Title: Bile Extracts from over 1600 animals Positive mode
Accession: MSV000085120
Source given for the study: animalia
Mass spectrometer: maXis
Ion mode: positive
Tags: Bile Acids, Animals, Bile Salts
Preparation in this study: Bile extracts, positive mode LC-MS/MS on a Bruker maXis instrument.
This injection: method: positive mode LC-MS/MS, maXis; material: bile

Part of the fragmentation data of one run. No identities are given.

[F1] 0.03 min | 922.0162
strong (>30%): 922.0132
weak (<5%): 238.9514 266.9212 644.0162 781.5626 789.9865

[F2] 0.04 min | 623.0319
strong (>30%): 477.9893 540.0062 558.0168 623.0322
medium (5-30%): 289.9418 291.9377 331.9536 351.9598 393.9699 413.9764 415.9716 455.9873 457.9846 475.9916 478.9836 541.0086
weak (<5%): 269.9367 287.9481 290.9288 329.9559 353.9531 373.9648

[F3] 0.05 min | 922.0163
strong (>30%): 922.0084
medium (5-30%): 790.0191
weak (<5%): 301.1368 302.2226 303.7763 622.0271 790.9961

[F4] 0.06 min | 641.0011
strong (>30%): 602.0106
medium (5-30%): 602.9769 603.0383 622.0505

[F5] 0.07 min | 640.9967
strong (>30%): 602.0254
medium (5-30%): 103.0086 352.0285 519.9596 539.9818 542.8659 601.8743 603.0001 603.0466

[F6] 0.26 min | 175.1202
strong (>30%): 116.0724 130.0989
medium (5-30%): 98.0572 98.0730 103.0561 110.0760 111.1013 112.0889 114.0596 115.0848 117.0776 118.0893 126.0693 158.0928 160.0903 175.1199
weak (<5%): 96.0517 114.1082 138.0656 146.0815 147.0963 159.0979

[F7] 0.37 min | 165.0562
strong (>30%): 95.0508 103.0584 120.0835
medium (5-30%): 96.0572 104.0619 119.0550 121.0895 123.0448
weak (<5%): 95.0290 102.0418 107.0667 121.0680 132.0581

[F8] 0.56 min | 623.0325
strong (>30%): 477.9887 540.0056 558.0152 623.0311
medium (5-30%): 289.9414 291.9387 331.9535 351.9596 373.9628 393.9692 413.9766 415.9734 455.9881 457.9841 475.9954 478.9866 541.0099
weak (<5%): 269.9371 290.9276 329.9564 333.9490 395.9654

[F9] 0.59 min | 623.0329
strong (>30%): 477.9883 540.0064 558.0171 623.0319
medium (5-30%): 289.9451 291.9352 331.9543 351.9591 353.9531 393.9685 413.9773 415.9705 455.9878 457.9866 475.9943 478.9897 541.0114
weak (<5%): 245.9375 287.9484 290.9294 329.9625 373.9635

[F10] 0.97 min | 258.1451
strong (>30%): 199.1096
medium (5-30%): 98.0273 110.0261 153.1019 166.0832 167.0921 181.0987 200.1171 215.0444 256.2635
weak (<5%): 96.0676 99.0421 114.1145 124.0262 133.0372 149.0086 160.0614 172.0984 212.0901 247.0701 248.0979

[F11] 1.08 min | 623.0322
strong (>30%): 477.9878 540.0054 558.0171 623.0318
medium (5-30%): 125.9935 289.9415 331.9532 351.9582 353.9532 393.9712 413.9790 415.9722 455.9866 457.9821 475.9940 541.0059
weak (<5%): 269.9376 287.9503 290.9277 395.9675 478.9809 559.0203

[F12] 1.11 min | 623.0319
strong (>30%): 477.9889 540.0062 558.0174 623.0327
medium (5-30%): 287.9485 289.9428 331.9525 351.9614 393.9695 413.9776 415.9714 455.9872 457.9854 475.9930 478.9821 541.0098
weak (<5%): 290.9297 311.9460 333.9516 353.9515 373.9634 395.9656

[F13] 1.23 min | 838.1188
strong (>30%): 217.0952 622.0345
medium (5-30%): 144.0851 218.1016 540.0193 623.0425
weak (<5%): 145.0473 145.0839 217.0522 238.7583 475.9712 621.8964 622.8130 624.0378 645.0195

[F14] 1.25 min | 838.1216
strong (>30%): 622.0302
medium (5-30%): 144.0803 217.0990 623.0380
weak (<5%): 218.0986 477.9886 557.9985 621.6288 624.0552 644.0095

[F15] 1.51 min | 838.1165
strong (>30%): 144.0837 217.0971 622.0321
medium (5-30%): 218.1035 621.8948 623.0322
weak (<5%): 145.0761 540.0076 622.9088 623.9905 624.0404

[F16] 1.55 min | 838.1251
strong (>30%): 622.0283
medium (5-30%): 144.0829 217.0966 218.0997 623.0343
weak (<5%): 145.0859 624.0221

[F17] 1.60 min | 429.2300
strong (>30%): 215.1407
medium (5-30%): 144.0859 155.0806 169.0678 169.1013 185.0950 185.1683 187.1150 201.0875 213.0879 213.1125 216.1445 295.1424
weak (<5%): 119.0250 125.0787 127.0548 171.1229 202.1007 215.0885 225.1093 299.2057 330.1625

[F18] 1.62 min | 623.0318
strong (>30%): 477.9875 540.0063 558.0170 623.0334
medium (5-30%): 289.9449 291.9389 331.9547 351.9611 353.9562 393.9706 413.9760 415.9723 455.9865 457.9831 475.9951 541.0072
weak (<5%): 287.9479 309.9505 373.9601 395.9643 478.9891 559.0192

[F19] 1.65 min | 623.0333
strong (>30%): 477.9894 540.0059 558.0164 623.0317
medium (5-30%): 269.9367 289.9443 331.9539 351.9586 353.9573 393.9685 413.9777 415.9722 455.9862 457.9846 475.9935 478.9904 541.0091
weak (<5%): 125.9941 291.9382 329.9561 373.9621 395.9682

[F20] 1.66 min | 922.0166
strong (>30%): 922.0211
weak (<5%): 174.0431 206.9787 425.1678

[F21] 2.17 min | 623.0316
strong (>30%): 477.9889 540.0064 558.0186 623.0316
medium (5-30%): 125.9941 289.9452 331.9536 351.9585 393.9716 413.9756 415.9702 455.9904 457.9816 475.9940 541.0095
weak (<5%): 269.9356 287.9455 290.9301 291.9357 353.9568 373.9663 395.9658

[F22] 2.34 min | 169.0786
strong (>30%): 169.0770
medium (5-30%): 115.0556
weak (<5%): 115.0324 122.0740 142.0428 142.0635 144.9634 153.0614

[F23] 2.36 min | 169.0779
strong (>30%): 169.0776
medium (5-30%): 115.0591 142.0688
weak (<5%): 100.0694 116.0553 125.0762 141.0468

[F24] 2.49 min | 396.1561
strong (>30%): 215.0842 215.1168
medium (5-30%): 110.0752 120.0831 123.0947 132.0506 132.0829 158.1028 160.0467 184.0732 186.0704 187.0878 187.1223 215.0404 216.0896 216.1263 235.0680 236.1163 249.1264 279.1169 332.1575 366.1862

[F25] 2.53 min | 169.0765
strong (>30%): 169.0771
medium (5-30%): 115.0566 142.0686
weak (<5%): 98.0630 103.0565 116.0572 129.0360 136.0305 141.0494 143.0670 167.0599 167.0786

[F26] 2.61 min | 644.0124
strong (>30%): 245.0968 362.1723
medium (5-30%): 153.1039 181.0984 201.1209 263.1049 265.1104 285.1482 298.1750 299.1780 363.1771 378.1656 442.1635 448.2168 476.2139
weak (<5%): 261.0881 323.1798 362.0885 382.2082 395.1974 582.3242 602.0096

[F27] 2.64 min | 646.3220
strong (>30%): 245.0960 265.1219 298.1746 362.1715
medium (5-30%): 153.1065 181.1006 199.1064 201.1223 246.0968 263.1005 285.1539 299.1852 344.1693 363.1725 364.1571 365.1697 382.2056 427.1317 442.1620 448.1805 512.2248 529.2430

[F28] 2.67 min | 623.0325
strong (>30%): 477.9885 540.0053 558.0164 623.0320
medium (5-30%): 287.9499 289.9430 331.9526 351.9608 393.9702 413.9752 415.9727 455.9879 457.9832 475.9919 541.0063
weak (<5%): 269.9352 291.9405 352.9415 353.9565 373.9632 478.9860 559.0158

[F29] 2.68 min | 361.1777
strong (>30%): 116.0711 120.0823 219.1495 235.1558
medium (5-30%): 110.0740 128.0743 130.0470 182.0975 201.1140 207.0876 213.1220 217.1408 219.1107 229.1175 234.1251 236.1515 243.1268 249.1407 263.0871 263.1454 266.1586 301.0777

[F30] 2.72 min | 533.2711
strong (>30%): 117.1055 159.0934 228.1350 289.1147
medium (5-30%): 130.0669 132.0816 144.0855 152.0746 160.0926 170.0595 200.1371 211.1061 223.0838 229.1442 269.1260 270.1226 287.1469 290.1046 290.1331 298.1198 306.1357 400.1848

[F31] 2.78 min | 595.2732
strong (>30%): 207.1143
medium (5-30%): 120.0807 144.0828 159.0780 162.0905 173.0525 187.0675 189.1255 208.1162 235.1097 236.1068 244.0918 274.1251 292.1285 297.1594 313.1103 320.1215 407.1514
weak (<5%): 160.0792 187.0958 235.0494 261.1222

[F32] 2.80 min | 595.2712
strong (>30%): 207.1135
medium (5-30%): 120.0835 162.0958 173.0566 187.0707 189.1260 205.0935 208.1158 233.1218 235.1085 244.0883 292.1289 320.1227 407.1579
weak (<5%): 118.0897 143.1178 159.0777 198.0919 236.1119 245.0966 261.1288 343.1657

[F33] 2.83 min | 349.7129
strong (>30%): 253.1652 270.1920
medium (5-30%): 120.0854 127.1254 130.0893 155.1207 167.0998 183.1183 185.0994 194.1191 195.0758 209.1112 211.1505 215.1375 216.1439 225.1781 254.1656 271.1765 295.1194 296.1284 299.2109 341.2626

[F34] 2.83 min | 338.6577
strong (>30%): 110.0743 136.0767 148.0784 156.0776 235.1190 253.1307
medium (5-30%): 107.0541 120.0842 121.0702 132.0814 134.0989 149.0815 188.1033 192.1086 205.1034 217.1308 221.1264 225.0993 231.1134 249.1258 259.1133 265.1324

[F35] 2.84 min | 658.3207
strong (>30%): 245.0956 265.1196 297.1529 298.1761 362.1756
medium (5-30%): 181.0989 183.1106 199.1090 201.1306 229.1586 246.0883 299.1685 363.1712 364.1714 394.2061 395.1819 395.2155 460.2160 542.2288 594.3292 595.3258 641.3009

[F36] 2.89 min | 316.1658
strong (>30%): 144.0847
medium (5-30%): 144.0355 145.0881 146.0643 149.0582 154.0688 156.0780 157.1366 171.0941 182.0632 188.0683
weak (<5%): 97.0622 127.0894 129.1035 142.0575 143.0606 144.0473 173.1014 185.1321 215.0709 247.1049 263.1215

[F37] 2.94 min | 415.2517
strong (>30%): 145.0977 173.0949
medium (5-30%): 98.1035 101.0726 116.0728 120.0737 120.0836 132.0947 144.0533 153.0679 157.1359 159.1166 173.1244 185.1255 187.1448 197.1761 201.1237 225.1030 229.1491 245.1821 255.0686 255.1154

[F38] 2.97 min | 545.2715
strong (>30%): 113.0736 129.1058 159.0940 184.1459 201.1246 211.1087 212.1417 240.1340 282.1213 289.1192
medium (5-30%): 130.0658 144.0817 156.0738 167.1207 171.0968 194.0805 199.0831 213.1452 283.1238 306.1462 310.1171 318.1501

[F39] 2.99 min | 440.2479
strong (>30%): 199.1809 227.1119
medium (5-30%): 110.0742 120.0830 129.1058 156.0761 173.0955 187.1443 199.1116 209.1065 209.1382 213.1271 215.1400 220.1058 227.1751 228.1120 237.1340 326.1777 327.1731 328.1462 329.1533 438.2406

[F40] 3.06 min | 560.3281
strong (>30%): 201.1236 229.1192
medium (5-30%): 110.0748 141.1020 173.1305 183.1148 185.1171 185.1681 202.1298 203.0995 213.1282 213.1526 214.1694 215.1409 219.1125 219.1392 226.1599 230.1160 242.1436 243.1265 268.0950 342.2033

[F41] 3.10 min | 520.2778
strong (>30%): 120.0832 306.1438
medium (5-30%): 116.0739 121.0852 131.0823 133.0845 136.0793 159.0800 207.1167 215.1426 219.1470 233.1637 261.1257 307.1531 377.1960
weak (<5%): 103.0576 130.0533 147.0732 177.0991 187.1485 240.1392 377.2286

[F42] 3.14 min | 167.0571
strong (>30%): 115.0516 120.0825 133.0206 149.0455 151.0278 152.0269 167.0556

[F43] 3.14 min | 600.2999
strong (>30%): 212.1397
medium (5-30%): 141.0984 155.1175 181.0977 184.1407 200.1418 201.1305 212.0964 213.0921 213.1269 229.1120 240.1336 241.1218 241.1406 296.1226 327.1646 355.1225 355.1535 356.1392 411.1403 470.1841
weak (<5%): 195.1146

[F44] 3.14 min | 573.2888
strong (>30%): 212.1394 213.1260 240.1335 241.1192
medium (5-30%): 120.0867 132.1038 136.0759 155.1198 173.1218 183.1081 195.1215 201.1288 219.1403 229.1162 239.1122 242.1226 284.1311 296.1180 309.1039 323.1527 342.1694 355.1593

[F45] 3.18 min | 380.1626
strong (>30%): 116.0543 120.0840 132.0834 189.1027
medium (5-30%): 104.0574 105.0727 117.0596 133.0876 235.1274 249.1236 263.1217
weak (<5%): 103.0581 130.0671 144.0487 161.1003 176.1122 184.0836 190.1078 203.1240 206.1019 215.1206 217.0833

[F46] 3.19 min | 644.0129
strong (>30%): 201.1069 229.1031 249.1281 297.1534 346.1796 394.2072
medium (5-30%): 110.0777 153.1069 183.1164 196.0589 231.0863 240.1339 269.1621 297.1038 298.1559 347.1693 349.1743 366.1985 367.2224 395.1966 508.2202 644.0128

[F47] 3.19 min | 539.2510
strong (>30%): 249.1222
medium (5-30%): 116.0730 120.0826 136.0759 148.0757 192.1027 205.1005 221.1299 250.1293 263.1392 277.1176
weak (<5%): 103.0557 148.0398 149.0738 167.0812 182.1018 193.1067 219.1183 222.1266 233.1032 251.1300 278.1232

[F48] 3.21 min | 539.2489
strong (>30%): 249.1241
medium (5-30%): 116.0710 120.0842 136.0774 148.0782 192.1025 221.1322 250.1272 263.1407 277.1151
weak (<5%): 107.0525 110.0728 144.0886 149.0813 173.1063 173.1248 193.1017 204.1035 205.0997 222.1314 233.0932 278.1125

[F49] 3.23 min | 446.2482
strong (>30%): 110.0745 159.0957 183.1884 211.1780 227.1148
medium (5-30%): 120.0772 136.0726 155.1176 171.0989 175.0945 187.1495 197.1312 197.1669 209.1011 215.1403 220.1083 237.1286 239.1778 243.1193 326.1812 328.1467 366.1527

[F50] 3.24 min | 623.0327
strong (>30%): 477.9865 540.0065 558.0162 623.0314
medium (5-30%): 269.9377 289.9401 290.9283 291.9391 331.9527 351.9621 393.9707 413.9784 415.9709 455.9862 457.9844 475.9947 541.0096
weak (<5%): 125.9940 287.9498 353.9582 373.9638 478.9865

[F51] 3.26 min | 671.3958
strong (>30%): 199.1085 227.1045 344.1813
medium (5-30%): 171.1174 183.1086 199.1805 227.1760 228.1121 228.1791 229.1178 247.1285 326.1712 328.1531 328.2251 345.1857 427.2147 445.2267
weak (<5%): 200.1045 200.1867 215.1421 310.1352 445.1762

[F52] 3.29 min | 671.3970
strong (>30%): 199.1055 199.1838 227.1044 227.1737 229.1181 344.1798
medium (5-30%): 136.0770 171.1159 199.1574 200.1857 228.1078 235.1038 245.1183 247.1211 284.1269 310.1403 328.1558 328.2085 344.1157 345.1857 445.2215 531.2241

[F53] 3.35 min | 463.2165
strong (>30%): 120.0827 132.0833 219.1137 247.1078
medium (5-30%): 100.0421 121.0885 130.0628 133.0869 175.1290 189.1271 213.1253 220.1187 248.1059 275.1011 277.1230
weak (<5%): 136.0816 187.0834 214.1272 231.1164 233.1687 342.1833 360.1858

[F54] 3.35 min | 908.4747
strong (>30%): 120.0836 185.1662 213.1610 314.2082 318.1422 320.1225 365.2169 383.2256 391.1635 407.1576 508.2074 508.2369 530.2985 595.2692 696.3083 791.3921 908.4771
medium (5-30%): 244.0925 520.3125 548.3121 579.2465 720.3562

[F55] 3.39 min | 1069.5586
strong (>30%): 823.4167 824.4232
medium (5-30%): 247.1457 492.2488 621.2816 726.3621 727.3638 734.3834 824.2718 825.4368 1069.5691
weak (<5%): 219.1477 298.1418 363.1779 427.1594 441.2461 492.2179 493.2520 706.3835 726.2951 735.3773 980.5174

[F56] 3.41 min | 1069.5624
strong (>30%): 823.4223 824.4285
medium (5-30%): 219.1508 363.2024 492.2484 726.3673 727.3721 734.3659 825.3801 825.4346 1069.5646
weak (<5%): 247.1467 344.2062 441.2484 442.2427 621.2932 735.3778 738.3795 824.2803 826.4417 867.4274 970.4927

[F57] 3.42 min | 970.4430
strong (>30%): 345.1758
medium (5-30%): 226.1178 248.1216 291.1158 327.1655 328.1530 346.1808 362.1454 445.1915 446.1865 463.1971 508.2449 608.2529
weak (<5%): 198.1234 230.1152 231.0911 263.1232 464.2074 609.2396 609.2683 626.2487 970.4382

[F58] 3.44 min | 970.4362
strong (>30%): 345.1758 346.1794
medium (5-30%): 171.1127 198.1185 226.1157 227.1042 231.0824 248.1308 263.1172 291.1171 327.1695 328.1630 335.1688 362.1610 363.1537 445.1936 446.1958 463.1874 508.2273 510.2557 608.2575 970.4319

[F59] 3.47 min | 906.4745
strong (>30%): 284.1386 531.2529 532.2603
medium (5-30%): 136.0771 147.0805 159.0949 213.1598 230.1137 248.1207 256.1436 285.1384 376.2176 385.1802 386.1831 447.1989 513.2507 694.3150 695.3203 760.3987 906.4726
weak (<5%): 367.1714 533.2615

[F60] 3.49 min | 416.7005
strong (>30%): 120.0827 235.1206 343.0309 400.1588
medium (5-30%): 103.0608 110.0767 132.0833 166.0590 189.1186 201.1329 257.1389 259.1224 285.1389 288.9914 328.1714 344.0291 364.1879 382.1501 382.1844 383.1586 401.1603 410.1452

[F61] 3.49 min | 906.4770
strong (>30%): 248.1273 256.1425 284.1397 531.2550 532.2526
medium (5-30%): 136.0807 159.0962 185.1650 213.1587 268.1262 285.1487 288.1331 295.0115 385.1790 434.1998 447.2093 513.2385 533.2239 548.2585 658.2864 694.3210 906.4857

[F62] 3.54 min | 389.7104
strong (>30%): 130.0671 136.0762 159.0942 185.1644 213.1591 256.1401 284.1404
medium (5-30%): 120.0741 160.0965 170.0630 187.0912 211.1418 214.1555 233.1329 235.1394 238.1367 245.1269 257.1497 261.1252 263.1433 289.1178 358.2048

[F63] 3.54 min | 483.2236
strong (>30%): 132.0830 251.1525 279.1496
medium (5-30%): 116.0572 120.0833 130.0671 133.0846 134.1015 155.1161 183.1888 184.1400 189.0821 203.1165 211.1848 212.1351 213.0892 225.1572 237.1316 252.1606 261.1236 280.1556 307.1240
